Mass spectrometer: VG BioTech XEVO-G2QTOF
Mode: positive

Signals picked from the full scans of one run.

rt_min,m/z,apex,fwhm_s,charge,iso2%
5.19,618.271,6.8e2,2,-,-
5.19,1017.366,4.9e2,3,1,-
5.19,239.126,8.0e2,3,-,-
5.19,219.174,5.7e2,3,-,-
5.19,645.242,1.0e3,1,-,-
5.19,649.189,5.0e2,0,-,-
5.20,323.258,5.9e2,1,-,-
5.20,609.153,1.3e3,1,-,-
5.20,634.235,6.7e2,2,-,-
5.20,492.173,8.5e2,2,-,-
5.20,527.185,5.8e2,3,1,-
5.22,439.285,8.5e2,3,1,-
5.22,305.245,4.6e2,2,-,-
5.23,706.213,6.0e2,2,-,-
5.23,547.216,6.3e2,2,-,-
5.23,611.184,5.6e2,2,-,-
5.23,341.266,4.8e2,3,-,-
5.23,627.188,4.6e2,2,-,-
5.23,339.253,7.4e2,3,-,-
5.23,725.374,4.9e2,2,-,-
5.23,512.184,1.0e3,1,-,-
5.23,1117.337,6.8e2,1,-,-
5.23,339.247,4.9e2,1,-,-
5.24,627.172,1.2e3,3,-,-
5.24,484.193,5.5e2,1,-,-
5.24,647.262,9.0e2,2,-,-
5.24,881.284,8.8e2,1,-,-
5.24,323.257,5.6e2,1,-,-
5.24,495.198,5.2e2,2,-,-
5.24,135.116,4.8e2,4,-,-
5.24,763.252,5.9e2,1,-,-
5.24,201.165,5.8e2,1,-,-
5.24,547.208,4.6e2,1,-,-
5.24,305.249,7.0e2,3,1,-
5.24,1140.376,5.6e2,1,-,-
5.24,1155.393,5.5e2,1,-,-
5.25,1039.378,4.6e2,1,-,-
5.25,475.171,7.2e2,3,-,-
5.25,475.177,8.9e2,5,1,-
5.25,1039.407,5.2e2,1,-,-
5.25,449.199,4.8e2,2,-,-
5.25,636.329,8.6e2,0,-,-
5.26,484.206,1.4e3,7,-,-
5.26,466.194,1.3e3,5,-,-
5.26,177.052,4.5e2,1,-,-
5.26,763.266,8.9e2,2,-,-
5.26,1217.349,7.5e2,1,-,-
5.26,637.317,7.3e2,1,-,-
5.26,1140.395,6.3e2,1,-,-
5.27,594.158,1.6e3,4,-,-
5.27,1217.316,1.5e3,5,1,-
5.27,207.064,6.6e2,1,-,-
5.27,449.193,6.6e2,2,-,-
5.27,1039.392,6.5e2,1,-,-
5.27,177.054,7.0e2,2,-,-
5.27,632.174,5.3e2,1,-,-
5.27,269.229,5.0e2,2,-,-
5.27,495.190,8.4e2,2,-,-
5.27,314.140,5.6e2,3,-,-
5.27,287.237,5.4e2,3,-,-
5.27,637.321,6.7e2,1,-,-
5.27,1119.351,1.2e3,4,1,-
5.28,573.145,9.1e2,2,-,-
5.28,632.188,5.3e2,1,-,-
5.28,662.223,6.1e2,1,-,-
5.28,1120.360,7.9e2,3,-,-
5.28,763.249,4.7e2,1,-,-
5.29,265.184,5.7e2,2,-,-
5.29,287.240,5.2e2,1,-,-
5.29,762.286,4.9e2,1,-,-
5.29,495.200,6.5e2,1,-,-
5.29,646.248,7.8e2,2,-,-
5.29,1218.327,7.8e2,1,-,-
5.29,534.274,4.7e2,1,-,-
5.30,692.242,1.2e3,3,1,-
5.30,513.232,4.5e2,1,-,-
5.30,636.326,7.7e2,1,-,-
5.30,627.284,8.5e2,2,-,-
5.30,646.256,7.1e2,1,-,-
5.30,662.219,5.7e2,1,-,-
5.30,449.191,5.2e2,1,-,-
5.31,573.149,6.0e2,2,-,-
5.31,673.223,4.8e2,1,-,-
5.31,467.170,7.2e2,2,-,-
5.31,467.250,5.7e2,1,-,-
5.31,594.149,1.3e3,1,-,-
5.31,1217.306,6.4e2,1,-,-
5.31,467.238,6.7e2,1,-,-
5.31,632.215,5.2e2,1,-,-
5.31,591.098,4.6e2,2,1,-
5.31,628.281,4.6e2,3,-,-
5.32,1139.364,1.1e3,1,-,-
5.32,673.214,1.5e3,1,1,-
5.32,613.276,7.6e2,0,-,-
5.32,534.264,7.5e2,3,-,-
5.32,363.105,5.9e2,2,-,-
5.32,363.112,6.2e2,1,-,-
5.33,453.270,1.3e3,1,1,18
5.33,613.268,1.1e3,1,1,-
5.33,491.169,7.5e2,2,-,-
5.33,610.713,6.9e2,2,2,-
5.33,201.165,5.4e2,1,-,-
5.33,269.226,1.1e3,2,-,-
5.33,632.277,1.0e3,3,-,-
5.33,555.236,6.0e2,1,-,-
5.34,202.118,7.7e2,1,-,-
5.34,431.222,6.5e2,3,-,-
5.34,125.062,6.0e2,1,-,-
5.34,276.622,1.0e3,1,-,-
5.34,125.059,9.4e2,2,-,-
5.34,268.112,4.8e2,1,-,-
5.34,428.189,1.2e3,2,-,-
5.34,307.165,1.1e3,1,-,-
5.34,301.215,7.4e2,3,-,-
5.34,247.169,6.0e2,1,-,-
5.34,276.625,1.1e3,2,-,-
5.34,428.197,9.1e2,1,1,-
5.34,655.182,6.8e2,3,-,-
5.34,539.207,5.0e2,2,-,-
5.34,633.281,4.7e2,2,-,-
5.35,307.170,1.1e3,3,-,-
5.35,621.175,5.9e2,1,-,-
5.35,554.247,1.0e3,2,-,-
5.35,557.224,6.4e2,2,-,-
5.35,307.177,5.5e2,1,-,-
5.35,725.362,5.0e2,1,-,-
5.35,738.348,1.3e3,2,-,-
5.35,552.252,9.8e2,1,-,-
5.35,719.332,7.5e2,2,1,-
5.35,650.192,1.1e3,4,-,-
5.35,202.117,7.1e2,1,-,-
5.35,435.251,6.1e2,3,-,-
5.35,539.214,4.9e2,2,-,-
5.36,484.209,7.4e2,1,-,-
5.36,494.184,7.3e2,1,-,-
5.36,557.230,5.3e2,0,-,-
5.36,663.236,5.0e2,1,-,-
5.36,725.384,1.2e3,1,1,-
5.36,441.299,9.4e2,2,-,-
5.36,239.131,6.0e2,1,-,-
5.36,111.020,4.9e2,3,-,-
5.36,303.132,4.9e2,2,-,-
5.36,441.294,7.2e2,1,-,-
5.36,423.289,5.8e2,3,-,-
5.36,533.254,5.0e2,1,-,-
5.36,621.183,4.6e2,3,-,-
5.36,539.204,4.5e2,1,-,-
5.37,495.197,5.2e2,1,-,-
5.37,761.260,5.2e2,1,-,-
5.37,287.237,7.0e2,3,-,-
5.37,428.187,4.8e2,1,-,-
5.37,725.375,1.3e3,2,1,-
5.37,662.230,1.0e3,2,-,-
5.37,454.268,5.6e2,1,-,-
5.37,552.229,4.6e2,1,-,-
5.38,707.364,4.6e2,1,-,-
5.38,158.961,5.6e2,2,-,-
5.39,692.226,5.6e2,1,-,-
5.39,607.152,5.2e2,1,-,-
5.39,523.218,4.6e2,2,-,-
5.39,641.199,6.7e2,3,-,-
5.39,595.173,5.0e2,2,-,-
5.39,593.147,7.3e2,1,-,-
5.39,503.208,4.9e2,2,-,-
5.39,175.147,4.6e2,2,-,-
5.40,495.204,1.2e3,3,-,-
5.40,499.201,5.5e2,1,-,-
5.40,497.214,4.6e2,1,-,-
5.40,513.240,1.1e3,1,-,-
5.40,579.192,6.5e2,4,-,-
5.40,467.212,5.0e2,3,-,-
5.40,1165.360,5.9e2,1,1,-
5.40,692.231,7.9e2,1,-,-
5.41,201.163,1.0e3,7,-,-
5.41,219.174,8.6e2,5,-,-
5.41,495.216,6.9e2,1,-,-
5.41,667.196,6.5e2,1,-,-
5.41,512.216,5.0e2,1,-,-
5.41,607.151,9.3e2,0,1,58
5.41,1155.370,7.9e2,2,-,-
5.41,467.204,5.7e2,1,-,-
5.41,594.174,9.5e2,2,-,-
5.41,1250.333,8.4e2,1,-,-
5.41,672.201,7.1e2,1,-,-
5.41,1165.378,1.2e3,1,-,-
5.41,611.172,6.6e2,2,-,-
5.42,287.055,1.4e3,3,-,-
5.42,512.230,4.7e2,1,-,-
5.42,541.229,4.7e2,1,-,-
5.42,1054.368,7.3e2,1,-,-
5.42,305.249,5.6e2,1,-,-
5.42,201.166,8.4e2,1,-,-
5.42,678.259,7.4e2,3,1,-
5.42,611.180,6.9e2,4,-,-
5.42,499.209,5.8e2,2,-,-
5.42,1072.399,5.1e2,1,-,-
5.42,638.209,7.7e2,0,-,-
5.42,491.170,4.6e2,1,-,-
5.43,1154.342,8.4e2,1,1,15
5.43,1166.402,5.1e2,0,-,-
